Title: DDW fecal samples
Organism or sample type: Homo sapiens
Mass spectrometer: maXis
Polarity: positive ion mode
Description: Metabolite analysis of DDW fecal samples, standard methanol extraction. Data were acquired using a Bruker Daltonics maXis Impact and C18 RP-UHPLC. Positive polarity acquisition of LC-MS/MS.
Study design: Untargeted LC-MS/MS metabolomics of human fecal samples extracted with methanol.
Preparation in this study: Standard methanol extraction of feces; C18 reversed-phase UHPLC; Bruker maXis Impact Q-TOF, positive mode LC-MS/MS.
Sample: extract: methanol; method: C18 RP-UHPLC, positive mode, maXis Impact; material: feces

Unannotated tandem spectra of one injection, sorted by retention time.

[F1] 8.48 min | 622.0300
High [>50%] | 622.0297
Low [<15%] | 287.9475	289.9428	290.9280	329.9596	331.9552	351.9615	353.9498	373.9613	393.9706	395.9653	413.9769	415.9735	416.9619	455.9883	457.9844	475.9933	477.9902	478.9886	540.0071	541.0090	558.0173	559.0207

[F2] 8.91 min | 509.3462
High [>50%] | 509.3470
Low [<15%] | 142.0255	506.3583	507.3624

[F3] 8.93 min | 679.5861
High [>50%] | 351.2867	538.5157
Mid [15-50%] | 539.5252
Low [<15%] | 309.2821	326.3082	337.1036	352.2896	520.5153	540.5319	677.4272

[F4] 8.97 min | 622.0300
High [>50%] | 622.0299
Low [<15%] | 289.9435	291.9384	331.9547	351.9617	353.9584	393.9703	413.9768	415.9724	455.9891	457.9833	475.9948	477.9908	540.0069	541.0102	558.0170

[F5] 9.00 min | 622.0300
High [>50%] | 622.0302
Low [<15%] | 289.9445	290.9283	331.9543	351.9602	353.9581	373.9660	393.9713	413.9782	415.9733	455.9868	457.9849	475.9953	477.9908	478.9924	540.0064	541.0101	558.0175	559.0190

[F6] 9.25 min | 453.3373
High [>50%] | 453.3377
Low [<15%] | 109.1004	121.1006	451.3143

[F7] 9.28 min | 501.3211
High [>50%] | 501.3210
Low [<15%] | 109.1001

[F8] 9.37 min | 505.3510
High [>50%] | 505.3502
Mid [15-50%] | 463.3555
Low [<15%] | 464.3621	481.3696	503.3396

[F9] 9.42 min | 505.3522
High [>50%] | 505.3509
Low [<15%] | 503.3404

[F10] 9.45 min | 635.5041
High [>50%] | 635.5026
Mid [15-50%] | 632.4138	633.4302	633.4718
Low [<15%] | 211.0990	572.3948	573.3911	597.4172	598.4181

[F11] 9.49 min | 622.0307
High [>50%] | 622.0300
Low [<15%] | 287.9480	289.9433	290.9287	311.9472	329.9583	331.9543	351.9602	353.9568	373.9674	393.9723	413.9783	415.9732	455.9881	457.9843	475.9937	477.9896	478.9868	540.0069	541.0080	558.0170	559.0199

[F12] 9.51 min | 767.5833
High [>50%] | 357.2783
Mid [15-50%] | 184.0753	358.2827
Low [<15%] | 161.1334	321.2603	337.1083	339.2657	765.5197

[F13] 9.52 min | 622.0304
High [>50%] | 622.0304
Low [<15%] | 269.9392	289.9430	290.9258	291.9401	331.9537	351.9617	353.9564	393.9715	413.9783	415.9741	455.9899	457.9846	475.9954	477.9908	478.9901	540.0075	541.0093	558.0179

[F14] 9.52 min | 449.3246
High [>50%] | 449.3253
Mid [15-50%] | 165.0914	447.3274
Low [<15%] | 95.0853	151.0774	166.0942

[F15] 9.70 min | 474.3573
High [>50%] | 474.3564
Mid [15-50%] | 362.2309
Low [<15%] | 107.0875	413.2674

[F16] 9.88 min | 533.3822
High [>50%] | 533.3820
Low [<15%] | 531.3600	531.5630

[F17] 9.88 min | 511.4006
High [>50%] | 167.1075	209.1183
Mid [15-50%] | 109.0998	509.2631

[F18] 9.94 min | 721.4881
High [>50%] | 721.4878
Mid [15-50%] | 533.3843
Low [<15%] | 184.0716	211.0952	437.2137	438.2189	534.3859	663.5032	718.4848	719.4821	719.6087

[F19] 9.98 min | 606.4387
High [>50%] | 322.1660
Mid [15-50%] | 276.1600	304.1578	434.2902
Low [<15%] | 109.1009	165.0903	192.0685	217.1242	235.1356	236.1387	258.1418	262.1460	263.1276	277.1585	305.1608	323.1736	324.1710	388.2847	389.2890	435.2954	546.4117	547.4326	603.4321	604.3902	606.4360

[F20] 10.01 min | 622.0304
High [>50%] | 622.0303
Low [<15%] | 289.9442	291.9377	329.9575	331.9534	333.9506	341.2092	351.9597	393.9717	395.9686	413.9784	415.9731	455.9875	457.9837	475.9942	477.9903	478.9890	540.0070	541.0101	558.0173	559.0219

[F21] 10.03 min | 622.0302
High [>50%] | 622.0300
Low [<15%] | 289.9453	291.9411	331.9550	341.2092	342.2121	351.9601	393.9717	395.9681	413.9760	415.9722	455.9882	457.9844	475.9951	477.9901	478.9853	540.0076	541.0085	558.0181	559.0224

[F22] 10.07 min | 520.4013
High [>50%] | 250.1443
Mid [15-50%] | 191.1066	251.1472	278.1407	296.1496	520.3997
Low [<15%] | 135.0830	149.0961	150.1005	163.1128	173.0951	181.1207	188.1041	190.1243	192.1088	208.1320	209.1188	232.1312	233.1523	237.1147	252.1519	263.1716	279.1436	297.1502	408.2762	409.2872	481.3675	518.3658	518.3973

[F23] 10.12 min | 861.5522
High [>50%] | 415.1748	471.2380	527.3019
Mid [15-50%] | 416.1808	441.2964	472.2397	528.3059	563.2288	581.2381	731.4100
Low [<15%] | 149.0633	163.1110	219.1771	442.2965	582.2519	619.2916	637.2949	675.3542	676.3654	732.4181	858.5391	859.5894

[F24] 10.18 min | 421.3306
High [>50%] | 149.0239
Low [<15%] | 121.1002	147.1177	150.0263	161.1341	167.0342	419.3414	421.3261

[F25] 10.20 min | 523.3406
High [>50%] | 523.3420
Low [<15%] | 236.1320	461.3616	520.4033	521.4195

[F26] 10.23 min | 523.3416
High [>50%] | 523.3403
Low [<15%] | 125.0611	520.4177	521.3890

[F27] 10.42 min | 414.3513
High [>50%] | 151.0760
Mid [15-50%] | 150.0685	191.1076	414.3508
Low [<15%] | 107.0858	109.1021	111.1176	122.0725	137.0573	149.1331	152.0808	153.0580	165.0931	173.0949	177.0914	192.1090	205.1208	411.3668	412.3550

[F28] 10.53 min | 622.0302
High [>50%] | 622.0303
Low [<15%] | 269.9369	289.9445	291.9396	331.9542	351.9604	353.9559	393.9709	395.9693	413.9784	415.9746	455.9883	457.9844	475.9946	477.9898	478.9876	540.0065	541.0104	558.0176	559.0216

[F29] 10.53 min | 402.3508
High [>50%] | 137.0599	177.0917
Mid [15-50%] | 136.0530	138.0669	150.0676	402.3521
Low [<15%] | 107.0507	109.0645	110.0722	121.0658	124.0527	139.0702	148.9632	149.0551	149.0965	151.0732	159.0793	163.0746	178.0938	179.1015	191.1067	192.1135	359.2895

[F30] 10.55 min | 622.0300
High [>50%] | 622.0300
Low [<15%] | 269.9373	289.9431	290.9275	291.9390	329.9591	331.9536	351.9593	353.9567	373.9655	393.9718	395.9670	413.9765	415.9732	455.9880	457.9845	475.9947	477.9902	478.9933	540.0067	541.0103	558.0171	559.0178

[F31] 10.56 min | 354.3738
High [>50%] | 354.3737
Low [<15%] | 102.0917

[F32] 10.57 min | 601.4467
High [>50%] | 411.3636
Mid [15-50%] | 412.3667
Low [<15%] | 317.1724	318.1762	413.3681	601.4451

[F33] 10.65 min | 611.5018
High [>50%] | 611.5018
Mid [15-50%] | 609.4890
Low [<15%] | 145.1033	149.0638	179.0367	195.0642	197.0818	221.0399	239.0594	241.0753	264.2686	319.2318	323.2557	324.2587	411.3639	412.3701	609.3374

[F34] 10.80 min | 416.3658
High [>50%] | 151.0756
Mid [15-50%] | 150.0675	191.1073	416.3661
Low [<15%] | 122.0722	123.0803	135.0800	152.0800	164.0830	177.0916	192.1110	205.1230

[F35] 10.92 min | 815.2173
High [>50%] | 239.0965	299.0629	355.0703
Mid [15-50%] | 149.0463	167.0572	221.0870	225.0430	240.0995	281.0504	285.0103	300.0662	301.0633	356.0714	357.0649	359.0296	415.0378	429.0923
Low [<15%] | 147.0650	222.0860	267.0034	282.0523	286.0111	287.0083	341.0141	344.9794	358.0744	360.0352	361.0277	373.0761	416.0367	417.0395	418.9946	490.0668	813.5823

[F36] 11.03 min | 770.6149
High [>50%] | 262.2538
Mid [15-50%] | 263.2584	572.5450	590.5526
Low [<15%] | 230.1777	245.2259	250.2511	280.2662	328.3273	561.5459	573.5463	574.5573	591.5541	752.6009	753.6063

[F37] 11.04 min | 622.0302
High [>50%] | 622.0305
Low [<15%] | 289.9453	291.9394	331.9541	351.9608	353.9587	393.9709	413.9770	415.9761	455.9900	457.9836	475.9961	477.9907	478.9885	540.0070	541.0086	558.0181	559.0182

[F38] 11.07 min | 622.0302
High [>50%] | 622.0301
Low [<15%] | 287.9498	289.9427	331.9552	351.9607	353.9560	393.9700	413.9778	415.9731	455.9887	457.9832	475.9938	477.9906	478.9890	540.0076	541.0101	558.0188

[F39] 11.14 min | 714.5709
High [>50%] | 357.2798
Mid [15-50%] | 358.2816
Low [<15%] | 135.1166	147.1158	161.1339	163.1475	201.1642	215.1760	229.1572	261.1903	264.2743	265.2537	275.2023	282.2751	300.2856	311.2690	321.2586	337.1711	339.2640	694.6716	695.6784

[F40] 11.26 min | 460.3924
High [>50%] | 165.0907	203.1069	428.3667
Mid [15-50%] | 164.0831	176.0830	177.0905	189.0916	204.1130	205.1212	217.1224	429.3694
Low [<15%] | 135.0792	136.0884	137.0968	149.0969	151.0756	152.0838	157.1003	161.0610	161.0972	166.0950	175.0754	175.1120	178.0955	188.0840	190.0977	191.1044	202.0999	206.1270	218.1263	219.1364	231.1375	232.1452	413.3389	427.3572	430.3724
